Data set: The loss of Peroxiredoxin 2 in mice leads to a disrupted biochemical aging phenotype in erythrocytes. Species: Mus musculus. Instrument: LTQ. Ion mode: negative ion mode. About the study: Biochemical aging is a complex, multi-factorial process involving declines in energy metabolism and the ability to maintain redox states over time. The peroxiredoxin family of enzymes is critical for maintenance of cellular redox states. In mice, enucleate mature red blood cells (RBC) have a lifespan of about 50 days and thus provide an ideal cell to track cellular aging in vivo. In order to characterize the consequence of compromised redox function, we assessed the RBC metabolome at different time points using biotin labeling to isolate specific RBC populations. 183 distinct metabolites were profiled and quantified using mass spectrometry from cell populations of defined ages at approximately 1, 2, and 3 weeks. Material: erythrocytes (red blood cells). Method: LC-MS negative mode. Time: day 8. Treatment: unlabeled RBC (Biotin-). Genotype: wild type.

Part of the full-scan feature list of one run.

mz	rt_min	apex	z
148.1	0.64	1.5e4	-
165.1	0.64	1.5e4	-
701.8	0.64	1.0e4	-
362.3	0.64	4.4e3	-
238.1	0.64	3.5e3	-
335.0	0.64	2.4e3	-
234.0	0.64	2.4e3	-
263.1	0.64	2.0e3	-
355.4	0.65	1.5e4	-
170.0	0.65	1.5e4	-
159.1	0.65	1.1e4	-
327.1	0.65	1.0e4	-
131.2	0.65	9.0e3	-
160.1	0.65	8.5e3	-
381.6	0.65	5.0e3	-
523.5	0.65	3.5e3	-
621.8	0.65	3.0e3	-
625.1	0.65	3.0e3	-
673.5	0.65	2.9e3	-
279.1	0.65	2.7e3	-
555.3	0.65	1.8e3	-
519.3	0.66	1.4e4	-
330.3	0.66	1.3e4	-
353.0	0.66	8.3e3	-
128.2	0.66	4.4e3	-
593.9	0.66	4.0e3	-
333.3	0.66	3.9e3	-
434.8	0.66	3.3e3	-
200.0	0.66	1.4e4	-
218.1	0.66	7.6e3	-
177.0	0.67	1.3e4	-
211.1	0.67	8.2e3	-
336.8	0.68	1.6e4	-
542.5	0.68	1.6e4	-
324.8	0.68	1.5e4	-
241.0	0.68	1.5e4	-
398.6	0.68	1.4e4	-
414.6	0.68	1.0e4	-
298.9	0.68	9.3e3	-
326.9	0.68	8.8e3	-
356.8	0.68	1.7e4	-
474.7	0.68	1.6e4	-
480.5	0.68	1.6e4	-
420.7	0.68	1.5e4	-
576.2	0.68	1.5e4	-
688.3	0.68	1.5e4	-
452.6	0.68	1.4e4	-
589.7	0.68	1.4e4	-
312.8	0.68	1.4e4	-
703.3	0.68	1.4e4	-
685.2	0.68	1.3e4	-
851.0	0.68	1.3e4	-
875.4	0.68	1.3e4	-
458.9	0.68	1.3e4	-
899.3	0.68	1.3e4	-
162.1	0.68	1.2e4	-
430.6	0.68	1.2e4	-
623.4	0.68	1.2e4	-
774.3	0.68	1.2e4	-
320.7	0.68	1.1e4	-
559.1	0.68	1.0e4	-
520.6	0.68	9.9e3	-
422.9	0.68	9.2e3	-
401.9	0.68	6.8e3	-
702.3	0.69	1.7e4	-
914.6	0.69	1.6e4	-
517.8	0.69	1.6e4	-
808.6	0.69	1.6e4	-
532.4	0.69	1.6e4	-
723.9	0.69	1.6e4	-
531.3	0.69	1.5e4	-
446.7	0.69	1.5e4	-
781.5	0.69	1.5e4	-
792.5	0.69	1.5e4	-
478.7	0.69	1.5e4	-
500.7	0.69	1.5e4	-
881.1	0.69	1.4e4	-
589.9	0.69	1.4e4	-
828.8	0.69	1.4e4	-
262.9	0.69	1.4e4	-
863.9	0.69	1.3e4	-
903.0	0.69	1.3e4	-
529.7	0.69	1.3e4	-
490.5	0.69	1.3e4	-
423.7	0.69	1.2e4	-
408.9	0.69	1.2e4	-
535.6	0.69	1.2e4	-
459.9	0.69	1.2e4	-
294.8	0.69	1.2e4	-
729.1	0.69	1.2e4	-
940.4	0.69	1.1e4	-
920.1	0.69	1.1e4	-
563.5	0.69	9.3e3	-
399.6	0.69	7.4e3	-
631.2	0.70	1.6e4	-
859.8	0.70	1.6e4	-
521.8	0.70	1.6e4	-
869.3	0.70	1.6e4	-
455.8	0.70	1.6e4	-
413.8	0.70	1.5e4	-
783.1	0.70	1.5e4	-
676.9	0.70	1.5e4	-
918.6	0.70	1.5e4	-
771.1	0.70	1.4e4	-
585.6	0.70	1.4e4	-
811.0	0.70	1.4e4	-
559.9	0.70	1.4e4	-
603.1	0.70	1.3e4	-
599.4	0.70	1.3e4	-
617.9	0.70	1.2e4	-
788.5	0.70	1.2e4	-
418.5	0.70	1.0e4	-
933.9	0.70	1.0e4	-
780.0	0.70	8.1e3	-
116.1	0.70	8.1e3	-
479.9	0.70	7.9e3	-
712.5	0.70	1.7e4	-
546.8	0.70	1.6e4	-
228.2	0.70	1.6e4	-
877.8	0.70	1.6e4	-
390.8	0.70	1.5e4	-
726.0	0.70	1.5e4	-
639.5	0.70	1.5e4	-
522.5	0.70	1.4e4	-
761.5	0.70	1.4e4	-
539.6	0.70	1.4e4	-
541.8	0.70	1.4e4	-
584.3	0.70	1.3e4	-
758.6	0.70	1.3e4	-
871.7	0.70	1.2e4	-
817.3	0.70	1.2e4	-
819.5	0.70	1.2e4	-
695.8	0.70	1.2e4	-
836.1	0.70	1.2e4	-
818.7	0.70	1.1e4	-
838.6	0.70	1.1e4	-
752.4	0.70	1.1e4	-
317.6	0.70	1.1e4	-
874.6	0.70	9.4e3	-
556.9	0.71	1.6e4	-
640.1	0.71	1.5e4	-
628.9	0.71	1.5e4	-
167.1	0.71	1.5e4	-
832.5	0.71	1.5e4	-
849.8	0.71	1.5e4	-
663.1	0.71	1.4e4	-
558.8	0.71	1.2e4	-
766.0	0.71	1.2e4	-
964.0	0.71	1.1e4	-
527.5	0.71	1.1e4	-
375.8	0.71	1.1e4	-
847.2	0.71	1.0e4	-
795.0	0.71	1.0e4	-
397.4	0.71	9.3e3	-
134.5	0.72	1.5e4	-
723.4	0.72	1.5e4	-
745.1	0.72	1.4e4	-
812.7	0.72	1.4e4	-
848.5	0.72	1.4e4	-
781.8	0.72	1.3e4	-
781.0	0.72	1.3e4	-
432.1	0.72	1.3e4	-
838.1	0.72	1.3e4	-
445.6	0.72	1.3e4	-
678.8	0.72	1.2e4	-
743.6	0.72	1.2e4	-
754.5	0.72	1.2e4	-
351.7	0.72	1.1e4	-
787.7	0.72	1.0e4	-
524.6	0.72	1.0e4	-
904.2	0.72	9.5e3	-
166.1	0.72	9.0e3	-
551.7	0.73	1.6e4	-
800.7	0.73	1.3e4	-
515.9	0.73	1.2e4	-
685.9	0.73	1.2e4	-
599.0	0.73	1.1e4	-
174.1	0.73	1.1e4	-
684.8	0.73	9.1e3	-
732.8	0.73	8.8e3	-
481.5	0.73	8.5e3	-
178.2	0.73	1.6e4	-
808.2	0.73	1.2e4	-
467.7	0.73	1.2e4	-
466.0	0.73	8.5e3	-
914.2	0.73	8.3e3	-
540.1	0.73	7.4e3	-
206.3	0.73	6.1e3	-
568.2	0.74	1.3e4	-
726.7	0.74	7.3e3	-
735.8	0.74	6.8e3	-
310.0	0.74	5.4e3	-
530.8	0.75	1.7e4	-
429.0	0.75	1.6e4	-
443.7	0.75	1.6e4	-
360.1	0.75	1.5e4	-
249.1	0.75	1.2e4	1
530.1	0.75	8.4e3	-
588.2	0.75	8.2e3	-
212.1	0.75	4.1e3	-
257.0	0.75	1.1e4	-
148.4	0.75	8.1e3	-
221.1	0.75	3.5e3	-
218.5	0.75	3.1e3	-
154.1	0.76	1.6e4	-
612.8	0.76	1.3e4	-
304.1	0.76	6.9e3	-
340.9	0.76	6.3e3	-
479.2	0.76	2.8e3	-
239.1	0.76	2.3e3	-
220.1	0.77	1.1e4	-
479.9	0.77	6.6e3	-
377.1	0.77	4.8e3	-
342.0	0.77	4.1e3	-
415.9	0.77	3.9e3	-
435.8	0.77	3.4e3	-
418.0	0.77	1.9e3	-
508.1	0.77	1.8e3	-
236.0	0.77	1.8e3	-
409.1	0.77	1.3e4	1
384.0	0.77	5.8e3	-
401.0	0.77	4.9e3	-
436.7	0.77	3.7e3	-
195.0	0.77	3.1e3	-
140.1	0.77	3.0e3	-
519.1	0.77	1.5e3	-
114.2	0.78	1.2e4	-
368.1	0.78	6.7e3	-
176.0	0.78	3.7e3	-
192.0	0.78	3.6e3	-
191.2	0.78	3.5e3	-
547.1	0.78	2.2e3	-
164.1	0.79	8.4e3	-
207.1	0.79	8.2e3	-
242.3	0.79	1.3e3	-
501.4	0.80	7.1e3	1
225.2	0.80	6.6e3	-
142.2	0.80	2.3e3	-
196.1	0.80	2.9e3	-
391.9	0.80	2.3e3	-
266.0	0.80	1.6e3	-
152.0	0.81	9.8e3	-
194.1	0.81	1.5e3	-
393.9	0.81	1.4e3	-
311.9	0.82	1.5e4	1
275.9	0.82	6.0e3	-
244.2	0.82	5.4e3	-
120.3	0.82	4.9e3	-
260.1	0.82	4.1e3	-
264.0	0.82	3.0e3	-
415.0	0.82	2.3e3	-
311.2	0.82	2.1e3	-
326.0	0.82	1.9e3	-
243.0	0.83	6.4e3	-
686.1	0.83	2.4e3	-
495.1	0.83	1.8e3	-
540.8	0.83	1.7e3	-
289.6	0.83	1.6e3	-
351.1	0.83	1.4e3	-
175.0	0.83	1.2e4	-
411.6	0.83	2.6e3	1
333.5	0.83	1.4e3	-
203.1	0.84	2.2e3	-
316.2	0.85	1.6e3	-
643.1	0.88	4.1e3	-
321.2	0.89	1.8e3	-
266.8	0.90	1.4e3	-
244.3	0.92	3.5e3	-
156.2	0.92	2.8e3	-
327.0	0.92	1.3e3	-
254.5	0.92	6.9e3	-
543.8	0.92	3.6e3	1
285.2	0.92	1.4e3	-
116.2	0.93	6.8e3	-
354.9	0.93	2.3e3	-
237.1	0.93	1.6e3	-
295.3	0.93	1.5e3	-
363.1	0.93	1.5e3	-
536.2	0.94	2.5e3	-
357.9	0.94	1.5e3	-
268.2	0.94	1.3e3	-
201.9	0.95	6.1e3	-
466.7	0.95	5.9e3	1
224.1	0.95	2.9e3	-
204.0	0.95	2.1e3	-
804.2	0.95	1.9e3	-
234.4	0.95	1.4e3	-
347.8	0.95	3.2e3	-
247.0	0.95	2.0e3	-
261.1	0.95	1.9e3	-
466.0	0.95	1.8e3	-
267.3	0.96	1.8e3	-
235.0	0.96	1.6e3	-
242.2	0.97	1.3e3	-
301.0	0.99	2.1e3	-
296.2	0.99	2.0e3	-
127.2	1.00	1.5e4	1
434.1	1.02	4.0e3	-
244.2	1.02	2.9e3	-
156.5	1.02	2.5e3	-
344.3	1.02	1.6e3	-
320.2	1.02	6.2e3	-
244.8	1.03	4.6e3	-
200.2	1.04	3.8e3	-
224.1	1.05	2.8e3	-
208.0	1.05	1.6e3	-
260.5	1.06	1.6e3	-
327.2	1.07	1.3e3	-
216.1	1.09	1.7e3	-
239.1	1.10	2.6e3	-
235.0	1.11	1.8e3	-
363.2	1.11	1.7e3	-
334.9	1.11	1.4e3	-
302.9	1.11	1.3e4	1
167.1	1.11	7.2e3	-
302.2	1.11	2.6e3	-
251.0	1.11	2.5e3	-
341.1	1.11	2.4e3	-
630.9	1.11	1.5e3	-
300.2	1.11	1.5e3	-
338.1	1.12	3.8e3	1
196.1	1.12	3.1e3	-
325.2	1.12	2.4e3	1
423.0	1.13	2.8e3	-
160.2	1.13	1.6e3	-
148.2	1.14	8.8e3	-
247.0	1.14	1.9e3	-
286.2	1.14	1.7e3	-
210.1	1.14	1.6e3	-
330.5	1.14	2.0e3	1
120.3	1.17	4.3e3	-
181.1	1.21	4.1e3	-
271.2	1.21	2.4e3	-
293.1	1.21	1.6e3	1
362.1	1.21	1.5e3	-
309.0	1.21	1.4e3	-
235.0	1.22	1.7e3	-
314.8	1.24	1.4e3	-
301.9	1.24	1.5e3	-
226.1	1.24	1.3e3	-
180.1	1.25	7.2e3	-
447.2	1.26	1.4e3	1
236.1	1.27	4.5e3	-
566.1	1.27	1.7e3	-
259.0	1.27	1.5e3	-
214.1	1.27	4.7e3	-
242.1	1.27	2.6e3	-
355.1	1.27	2.5e3	1
229.7	1.28	1.6e4	1
748.2	1.28	2.2e3	-
458.8	1.28	1.6e3	1
359.2	1.28	1.3e3	-
252.1	1.29	1.5e3	-
396.8	1.30	3.6e3	1
264.0	1.30	1.6e3	-
326.2	1.30	1.5e3	-
682.1	1.32	2.3e3	-
692.2	1.32	1.5e3	1
697.6	1.32	1.4e3	1
274.2	1.33	1.4e4	1
144.3	1.33	4.5e3	-
358.0	1.33	1.5e3	-
224.2	1.34	4.2e3	-
258.4	1.35	1.6e3	-
286.3	1.36	4.0e3	1
363.2	1.36	1.4e3	-
304.6	1.36	8.5e3	-
289.0	1.36	7.4e3	1
279.1	1.36	5.3e3	1
326.9	1.36	3.6e3	1
306.0	1.36	3.4e3	-
282.4	1.36	2.1e3	-
285.3	1.36	2.0e3	-
488.0	1.36	1.6e3	-
303.2	1.36	1.6e3	-
311.1	1.36	1.5e3	-
309.2	1.36	1.4e3	-
466.0	1.37	6.3e3	1
261.1	1.37	2.6e3	-
262.1	1.37	1.9e3	-
216.2	1.37	1.7e3	-
278.0	1.38	6.6e3	-
277.2	1.38	3.6e3	-
260.6	1.38	1.5e3	-
462.0	1.38	1.3e3	1
222.9	1.39	9.3e3	-
437.0	1.39	8.3e3	1
397.9	1.39	1.8e3	-
263.3	1.39	1.5e3	-
339.4	1.39	1.4e3	-
670.1	1.39	3.4e3	1
252.7	1.39	1.6e3	-
233.1	1.40	2.6e3	-
301.1	1.40	1.8e3	-
194.2	1.41	1.2e4	-
266.9	1.41	7.4e3	-
216.9	1.41	4.0e3	-
376.1	1.41	2.5e3	-
289.2	1.41	2.1e3	-
459.2	1.41	1.5e3	-
